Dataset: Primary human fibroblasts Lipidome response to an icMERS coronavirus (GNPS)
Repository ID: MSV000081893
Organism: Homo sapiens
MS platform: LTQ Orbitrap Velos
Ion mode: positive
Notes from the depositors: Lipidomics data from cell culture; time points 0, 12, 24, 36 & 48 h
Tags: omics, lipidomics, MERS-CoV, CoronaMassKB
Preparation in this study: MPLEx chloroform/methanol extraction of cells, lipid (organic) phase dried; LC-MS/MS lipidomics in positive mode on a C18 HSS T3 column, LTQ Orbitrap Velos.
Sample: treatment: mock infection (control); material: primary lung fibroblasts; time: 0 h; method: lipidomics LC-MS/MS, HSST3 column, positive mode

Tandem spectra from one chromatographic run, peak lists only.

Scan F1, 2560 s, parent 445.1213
429.069:1000
427.362:168
385.313:22
341.125:27
314.358:812
307.254:106
289.169:38
287.292:24
139.123:50
132.084:601

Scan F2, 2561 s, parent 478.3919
461.305:510
460.438:806
459.540:251
450.412:70
443.291:66
442.369:74
433.369:1000
431.999:65
420.462:85
419.404:108

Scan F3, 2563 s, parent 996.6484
979.818:1000
978.993:569
960.886:265
953.533:327
952.611:269
938.784:271
911.697:682
904.685:350
749.524:270
610.838:281

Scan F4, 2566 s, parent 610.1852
415.037:106
400.985:101
355.070:1000
299.062:225
285.010:280
281.051:119
239.095:168
227.200:88
221.084:251
149.045:156

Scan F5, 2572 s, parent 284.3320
268.019:96
267.262:476
266.261:1000
256.292:108
248.225:305
242.136:134
240.116:143
228.179:104
211.134:136
167.173:88

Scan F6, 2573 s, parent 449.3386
433.258:75
432.382:112
431.437:1000
413.463:79
393.063:115
391.228:145
389.360:60
375.390:55
309.313:69
123.052:94

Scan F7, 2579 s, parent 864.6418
847.666:325
846.603:68
805.526:25
777.653:25
515.482:35
509.303:205
487.373:34
463.325:70
255.209:1000
227.151:572

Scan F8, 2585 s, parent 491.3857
482.714:70
474.208:176
473.400:1000
455.547:92
445.494:49
434.688:149
433.329:106
431.376:340
403.244:58
389.300:50

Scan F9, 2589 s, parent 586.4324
569.563:805
568.488:1000
554.686:136
551.525:247
543.373:138
530.507:142
527.597:162
523.671:135
509.519:147
498.591:120

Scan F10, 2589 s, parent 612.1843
357.068:1000
356.071:410
355.070:638
301.060:147
299.062:195
287.007:208
285.010:247
239.095:154
221.084:284
149.045:232

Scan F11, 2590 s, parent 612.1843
595.393:154
594.464:80
593.589:53
579.291:98
357.100:1000
356.108:364
355.068:576
325.320:120
283.104:56
281.177:50

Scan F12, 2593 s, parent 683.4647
666.586:72
665.587:217
647.455:57
625.441:61
623.483:54
563.565:69
552.786:265
429.143:1000
355.178:182
341.060:129

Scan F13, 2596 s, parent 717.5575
700.711:68
699.642:332
672.726:24
659.646:32
658.647:26
657.676:44
444.476:34
184.782:33
184.044:1000

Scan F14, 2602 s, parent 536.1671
415.037:450
359.029:156
344.977:203
341.018:83
299.062:1000
281.051:609
223.064:94
221.084:103
167.056:156
149.045:490

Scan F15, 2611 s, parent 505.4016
488.442:81
487.503:1000
469.556:77
461.043:73
449.423:76
447.537:110
445.395:130
417.106:59
407.347:83
343.272:56

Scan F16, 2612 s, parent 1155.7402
1138.342:602
1111.992:948
1068.772:632
1005.356:1000
895.632:695
847.666:642
717.872:555
641.772:512
538.810:514
330.093:483

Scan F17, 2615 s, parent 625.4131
607.465:1000
569.371:216
568.483:54
533.399:454
517.394:414
515.367:288
503.450:67
411.409:88
341.187:87
251.040:97

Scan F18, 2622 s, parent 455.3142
441.307:138
438.341:251
437.339:1000
399.346:464
398.654:132
397.212:184
395.438:148
371.239:253
325.097:234
315.210:192

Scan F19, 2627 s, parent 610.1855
418.996:70
415.037:90
400.986:98
355.070:1000
299.062:221
285.010:273
281.052:119
239.095:173
221.084:245
149.045:163

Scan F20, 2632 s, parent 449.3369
432.384:89
431.424:1000
413.437:130
391.433:130
389.469:107
309.221:157
308.302:175
290.206:97
142.189:67
123.101:73

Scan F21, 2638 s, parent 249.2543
231.178:117
203.211:22
193.144:22
132.139:1000
118.116:259

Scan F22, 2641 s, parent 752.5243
735.636:60
734.826:138
694.474:33
693.564:133
692.594:37
665.569:57
490.472:26
450.365:23
184.036:1000

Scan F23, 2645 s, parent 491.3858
483.103:111
474.416:116
473.454:1000
455.383:109
434.495:82
433.364:92
432.422:60
431.376:291
417.423:110
415.409:48

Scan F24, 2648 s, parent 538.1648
417.035:316
346.974:401
301.059:1000
300.062:361
299.062:805
283.048:487
281.051:423
167.055:315
151.042:252
149.045:911

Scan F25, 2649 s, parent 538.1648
521.732:61
521.108:1000
519.632:38
505.156:326
504.186:22
283.045:107
282.081:38
281.040:69

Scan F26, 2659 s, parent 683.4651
666.564:33
665.575:117
625.539:32
624.518:25
552.661:135
445.228:35
429.754:34
429.097:1000
355.035:211
341.037:188

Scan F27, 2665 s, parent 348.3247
331.311:1000
330.385:517
314.248:126
313.286:298
292.201:174
290.307:87
288.195:84
260.252:99
228.199:79
221.977:96

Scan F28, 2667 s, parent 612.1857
357.068:1000
356.071:381
355.070:678
301.059:152
299.062:229
287.007:203
285.010:271
239.095:196
221.084:293
149.045:258

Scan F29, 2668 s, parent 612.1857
595.362:127
594.537:81
579.268:105
373.222:58
357.133:1000
356.098:330
355.122:581
283.236:44
281.124:77
221.076:53

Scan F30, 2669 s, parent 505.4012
497.010:82
488.428:88
487.471:1000
469.511:58
459.557:73
449.318:158
447.396:54
445.375:139
431.499:67
283.162:96

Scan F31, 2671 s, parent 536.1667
415.037:431
359.029:162
344.977:207
341.018:75
299.062:1000
281.051:561
223.064:99
221.084:91
167.056:158
149.045:510

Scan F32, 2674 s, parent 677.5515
186.078:127
185.077:293
184.073:1000
125.000:27

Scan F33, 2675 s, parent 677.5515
660.578:26
659.658:247
621.544:51
619.468:21
555.406:65
186.011:146
184.999:359
183.998:1000

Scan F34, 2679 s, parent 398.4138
381.424:896
380.430:991
363.381:115
362.387:81
353.380:114
342.424:151
339.322:131
299.246:1000
225.118:69
199.092:82

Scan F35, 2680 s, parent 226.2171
209.248:448
190.215:109
184.171:78
166.128:1000
152.099:74
150.195:419
141.126:196
136.166:51
127.135:69
126.106:50

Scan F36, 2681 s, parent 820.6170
803.727:513
802.774:101
762.774:29
761.640:27
733.563:78
635.611:30
515.277:30
487.426:26
255.195:1000
227.147:788

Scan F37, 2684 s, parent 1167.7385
1124.992:1000
1082.994:452
1075.965:321
1047.658:278
958.620:373
925.764:316
916.992:346
860.718:544
697.596:330
327.993:252

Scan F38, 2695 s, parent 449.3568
431.378:1000
391.407:252
309.174:870
308.188:702
291.205:736
290.191:733
289.279:368
142.065:641
141.088:833
85.062:227

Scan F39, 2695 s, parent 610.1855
418.996:76
415.037:94
400.985:102
355.071:1000
299.062:218
285.010:293
281.052:117
239.095:158
221.085:243
149.045:151

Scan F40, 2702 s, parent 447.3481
307.189:760
289.066:1000
148.975:38
141.036:877
99.071:154
85.077:200

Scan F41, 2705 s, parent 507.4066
490.435:107
489.515:1000
477.504:58
471.572:118
451.443:50
449.391:62
448.452:146
447.457:149
433.483:49
419.393:44

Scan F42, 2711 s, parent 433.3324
320.920:28
315.345:21
210.950:190
208.953:159
149.023:117
123.117:29
118.123:22
109.101:34
98.984:1000
95.085:21

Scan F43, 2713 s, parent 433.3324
415.389:461
322.937:654
320.991:747
307.236:205
293.192:192
289.239:906
275.104:1000
148.987:378
141.137:473
127.107:344

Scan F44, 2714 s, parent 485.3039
477.379:118
468.548:617
467.516:1000
449.507:248
429.509:95
427.501:198
426.417:256
425.264:471
355.214:106
353.298:114

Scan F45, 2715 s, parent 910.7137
664.289:1000
663.279:614
651.292:266
418.190:287
417.183:225
390.170:306
389.161:368
318.938:290
283.017:217
255.231:224

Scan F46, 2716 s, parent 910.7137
893.839:279
892.727:764
857.823:207
852.864:229
850.618:355
826.866:215
826.012:381
664.455:317
651.591:392
650.599:1000

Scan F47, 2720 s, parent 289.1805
289.177:1000
271.207:185
271.171:207
232.816:115
179.072:153
141.055:124
125.001:122
106.897:123
106.086:328
97.065:138

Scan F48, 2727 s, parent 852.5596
835.591:27
834.605:106
817.008:37
794.863:49
793.674:54
766.685:93
765.531:1000
751.932:45
667.552:63
183.974:495

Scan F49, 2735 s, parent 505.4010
497.078:99
488.327:113
487.594:1000
477.508:99
470.510:83
459.350:185
420.228:103
417.170:265
399.277:60
349.427:58

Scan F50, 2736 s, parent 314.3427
297.341:63
296.362:1000

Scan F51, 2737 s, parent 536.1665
415.037:427
359.029:165
344.976:206
341.018:76
299.062:1000
281.051:568
223.063:100
221.084:99
167.055:148
149.045:484

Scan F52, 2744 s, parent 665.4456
648.635:634
647.689:881
647.061:469
630.592:506
609.439:1000
608.470:264
607.286:865
605.512:367
591.528:245
541.571:523

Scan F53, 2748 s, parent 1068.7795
283.263:951
255.232:795
227.201:1000
155.070:26
133.086:21
111.044:27
99.044:29

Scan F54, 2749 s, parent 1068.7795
1051.990:111
1051.145:68
309.379:30
283.281:1000
255.215:533
227.156:342

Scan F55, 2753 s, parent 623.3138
606.272:1000
604.836:55
567.405:173
565.570:21
322.150:263
313.342:26
267.280:370
249.265:37

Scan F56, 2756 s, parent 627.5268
610.437:44
609.556:113
571.453:47
341.314:731
340.307:1000
339.297:470
314.344:785
270.255:65
269.183:45
203.142:49

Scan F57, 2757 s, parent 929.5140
911.574:45
767.646:27
665.595:101
647.348:74
625.369:35
286.970:1000

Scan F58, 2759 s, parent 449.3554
431.415:481
309.199:309
308.164:178
291.248:1000
290.203:975
289.303:400
143.092:183
142.119:534
141.090:747
99.077:168

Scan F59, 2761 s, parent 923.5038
923.495:407
625.518:192
475.213:130
399.221:106
343.195:749
339.290:513
321.210:110
298.993:1000
280.973:119
227.200:141

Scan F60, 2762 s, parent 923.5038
905.604:85
681.642:124
663.585:1000
625.630:65
619.311:91
585.266:70
567.301:83
479.256:105
343.207:183
298.986:474

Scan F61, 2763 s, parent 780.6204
255.232:1000
227.201:955
186.078:24
185.077:62
184.073:331

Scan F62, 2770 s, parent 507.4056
490.361:86
489.539:1000
477.426:62
475.446:44
461.557:83
451.413:34
449.484:66
448.421:143
447.545:98
225.154:68

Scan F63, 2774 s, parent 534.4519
517.407:401
516.540:1000
515.467:81
502.514:112
498.571:119
490.433:94
479.401:272
461.387:96
458.353:78
447.302:143

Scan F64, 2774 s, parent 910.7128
664.290:102
650.509:115
649.505:61
648.509:56
628.532:88
340.293:51
286.026:74
285.023:473
284.023:372
283.019:1000

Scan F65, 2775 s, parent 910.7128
893.615:93
651.559:123
650.589:1000
649.579:566
648.570:481
647.556:100
628.707:118
285.023:129
283.972:79
283.010:220

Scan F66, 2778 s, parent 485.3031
476.536:68
468.377:298
467.422:1000
449.529:75
428.835:70
427.379:97
425.422:233
397.193:83
353.218:73
233.112:65

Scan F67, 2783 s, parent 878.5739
861.902:379
860.753:812
820.648:138
819.698:123
794.626:155
792.638:235
791.720:1000
777.861:149
760.778:158
287.105:435

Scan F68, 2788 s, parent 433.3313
415.355:502
322.957:640
320.956:1000
307.203:156
293.305:182
289.192:618
275.142:747
148.996:245
141.034:368
127.066:341

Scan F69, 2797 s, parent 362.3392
345.254:1000
344.311:578
341.003:88
327.311:228
326.232:131
320.202:115
303.232:98
302.291:95
288.180:99
113.055:110

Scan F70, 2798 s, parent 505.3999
489.462:117
487.550:1000
469.385:162
447.506:316
445.495:159
431.482:107
420.290:93
283.154:130
282.193:87
191.236:78

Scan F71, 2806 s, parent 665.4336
647.423:384
591.360:317
553.303:129
541.478:1000
540.476:147
535.296:176
533.468:76
497.241:121
419.401:106
146.982:192

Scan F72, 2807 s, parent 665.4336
648.668:21
647.519:1000
609.433:337
591.443:112
553.313:28
541.546:91
540.554:44

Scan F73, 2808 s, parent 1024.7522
283.263:1000
255.232:536
227.201:965
155.070:23
111.044:26
99.044:24

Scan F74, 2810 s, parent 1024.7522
1007.873:186
1006.973:34
543.526:30
531.499:28
387.282:23
309.320:27
283.922:64
283.248:1000
255.292:333
227.148:427

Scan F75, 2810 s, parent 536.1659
415.037:356
359.029:152
344.977:244
341.018:69
299.062:1000
281.051:549
223.064:96
221.084:97
167.055:158
149.045:517

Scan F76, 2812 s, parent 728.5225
728.532:100
711.663:112
710.590:45
670.549:28
669.517:130
668.503:136
667.676:35
184.808:31
183.974:1000

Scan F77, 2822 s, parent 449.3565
431.436:537
309.248:255
308.222:197
291.212:934
290.196:1000
289.065:365
142.098:482
141.146:553
99.130:139
85.099:160

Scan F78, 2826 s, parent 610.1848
418.996:76
415.037:100
400.985:102
355.070:1000
299.062:220
285.010:292
281.051:124
239.095:164
221.084:246
149.045:161

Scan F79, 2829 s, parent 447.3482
307.191:208
289.119:1000
148.995:46
141.100:485
99.074:104
85.104:86

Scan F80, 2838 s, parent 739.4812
722.617:31
721.609:76
680.518:1000
679.783:69
663.481:23
608.810:38
556.535:67
503.381:48
256.235:23
183.995:178

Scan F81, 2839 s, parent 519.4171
503.296:62
502.497:191
501.495:1000
475.556:92
474.569:640
463.382:467
461.555:121
459.561:128
416.286:59
281.128:53

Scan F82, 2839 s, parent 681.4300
647.422:138
625.365:195
593.339:139
591.360:251
569.303:815
537.276:292
535.297:223
513.240:1000
185.077:126
184.073:339

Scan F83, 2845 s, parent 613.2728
596.329:1000
595.686:179
594.590:41
358.097:102
357.088:90
356.089:76
355.060:48
339.936:245
327.272:86
239.171:383

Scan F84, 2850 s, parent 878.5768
861.807:357
860.683:275
843.907:140
833.855:167
819.671:431
818.719:221
793.610:178
792.622:144
791.644:1000
728.696:296

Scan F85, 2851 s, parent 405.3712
388.413:38
387.439:213
377.440:33
347.362:32
294.288:110
293.313:1000
247.231:21
167.068:37

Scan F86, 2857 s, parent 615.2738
598.302:1000
597.650:260
596.668:93
342.020:157
341.026:33
340.147:50
328.295:22
241.217:72
240.213:104
239.177:268

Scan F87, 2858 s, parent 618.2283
609.407:148
601.531:294
600.611:1000
599.666:932
579.209:132
562.064:144
559.644:215
558.539:187
557.824:118
528.022:114

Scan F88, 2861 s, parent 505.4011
497.124:65
489.200:59
488.502:101
487.514:1000
475.507:125
469.660:175
460.561:62
445.229:133
415.142:64
375.131:54

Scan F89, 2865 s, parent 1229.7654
1229.753:842
1211.962:1000
1186.217:392
1179.853:534
1168.051:373
1167.065:575
915.917:677
913.912:421
912.833:879
437.472:378

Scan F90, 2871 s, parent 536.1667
415.037:429
359.029:146
344.977:216
341.018:74
299.062:1000
281.051:576
223.064:106
221.084:101
167.056:159
149.045:479

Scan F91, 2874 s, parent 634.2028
617.523:1000
616.599:420
615.636:171
576.759:56
574.712:59
573.813:107
532.546:120
491.498:61
451.966:64
450.915:73

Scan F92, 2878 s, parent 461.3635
443.458:68
321.234:429
307.216:542
303.154:721
289.138:1000
155.077:410
141.108:771
99.096:313
85.091:223
83.097:83

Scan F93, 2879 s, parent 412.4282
395.393:589
394.422:1000
382.461:63
377.437:561
367.446:59
353.192:89
352.400:87
342.395:145
301.231:337
167.193:57

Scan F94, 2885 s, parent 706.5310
706.528:20
186.078:103
185.077:240
184.073:1000

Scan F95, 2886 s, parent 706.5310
689.559:29
688.639:61
687.841:23
646.683:20
185.984:105
185.026:302
184.019:1000

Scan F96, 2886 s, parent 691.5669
186.078:128
185.077:285
184.073:1000

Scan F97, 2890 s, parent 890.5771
873.795:146
872.814:238
858.706:583
832.868:53
806.551:49
805.552:139
803.576:166
630.733:58
624.599:1000
623.578:208

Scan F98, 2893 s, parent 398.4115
381.310:429
380.430:1000
362.354:64
354.397:49
353.343:45
340.389:43
339.310:43
338.360:59
299.147:603
199.129:101

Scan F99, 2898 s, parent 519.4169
503.412:62
502.486:131
501.515:1000
475.566:49
473.499:54
463.516:111
461.507:107
459.492:143
443.440:56
329.274:40

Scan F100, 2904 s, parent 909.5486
909.547:169
667.649:75
650.626:32
649.600:1000
627.599:260
282.965:451

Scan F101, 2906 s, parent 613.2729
596.150:756
594.679:66
358.084:151
357.152:145
356.096:127
355.088:56
340.083:122
327.310:1000
269.163:59
239.202:205

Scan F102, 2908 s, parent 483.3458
475.097:245
466.552:937
465.434:1000
464.547:413
447.484:130
423.462:569
422.675:185
343.258:246
329.172:331

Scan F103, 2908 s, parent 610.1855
418.996:70
415.037:100
400.985:109
355.070:1000
299.062:228
285.010:274
281.051:113
239.095:156
221.084:252
149.045:159

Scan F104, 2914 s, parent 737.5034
737.510:56
596.476:239
312.298:77
311.291:43
309.275:34
255.232:31
185.077:151
184.073:1000
172.142:34
171.137:70

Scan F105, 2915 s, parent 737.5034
719.720:117
679.597:35
678.603:70
677.697:49
663.647:27
639.505:32
596.577:1000
595.602:91
312.355:29
184.073:109

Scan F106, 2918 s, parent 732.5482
715.635:70
714.798:49
591.700:22
186.098:47
185.091:196
184.046:1000

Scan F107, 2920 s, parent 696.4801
640.386:199
584.322:282
528.258:450
420.238:354
419.235:266
364.175:943
363.172:1000
307.109:224
222.157:287
221.154:662

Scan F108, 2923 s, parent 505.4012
496.907:81
488.480:55
487.530:1000
473.411:70
459.538:62
448.966:109
447.472:158
445.494:167
283.118:74
221.139:51

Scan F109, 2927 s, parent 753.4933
694.449:66
570.457:459
569.454:80
548.475:342
547.471:61
440.226:25
237.221:25
184.073:122
147.985:53
146.982:1000

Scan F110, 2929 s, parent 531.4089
514.454:21
513.383:688
475.345:41
363.227:20
345.223:1000
291.178:318
273.170:400
185.117:39
167.105:34
111.105:55

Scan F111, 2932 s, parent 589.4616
572.578:122
571.604:1000
570.595:131
557.516:93
553.540:114
545.680:83
533.290:112
531.564:477
529.476:216
339.415:167

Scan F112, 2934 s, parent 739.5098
680.439:116
624.390:61
608.671:121
598.489:72
556.441:85
185.077:120
184.073:1000
155.010:36
146.982:40
95.086:25

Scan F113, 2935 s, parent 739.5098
722.697:56
721.712:278
681.685:98
680.567:1000
679.777:433
679.020:74
608.801:153
598.655:365
556.760:84
184.143:258

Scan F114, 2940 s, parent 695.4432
695.449:115
639.381:234
583.318:137
475.298:167
419.235:712
363.172:1000
221.154:641
186.078:132
185.077:200
184.074:573

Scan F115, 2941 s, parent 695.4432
677.614:101
647.510:1000
639.437:491
621.465:67
611.559:31
583.472:42
565.449:39
475.312:284
419.269:220
363.191:82

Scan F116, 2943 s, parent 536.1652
415.037:353
359.029:151
344.977:248
341.018:73
299.062:1000
281.051:538
223.064:98
221.084:95
167.056:157
149.045:513

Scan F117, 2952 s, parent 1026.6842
1009.748:305
1008.839:1000
966.896:140
941.743:120
876.720:189
684.721:108
522.605:133
521.534:103
265.330:106
227.077:219

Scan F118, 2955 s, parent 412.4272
412.424:433
395.357:335
394.388:1000
377.437:76
376.444:41
352.362:75
339.239:51
313.322:47
301.197:380
300.372:136
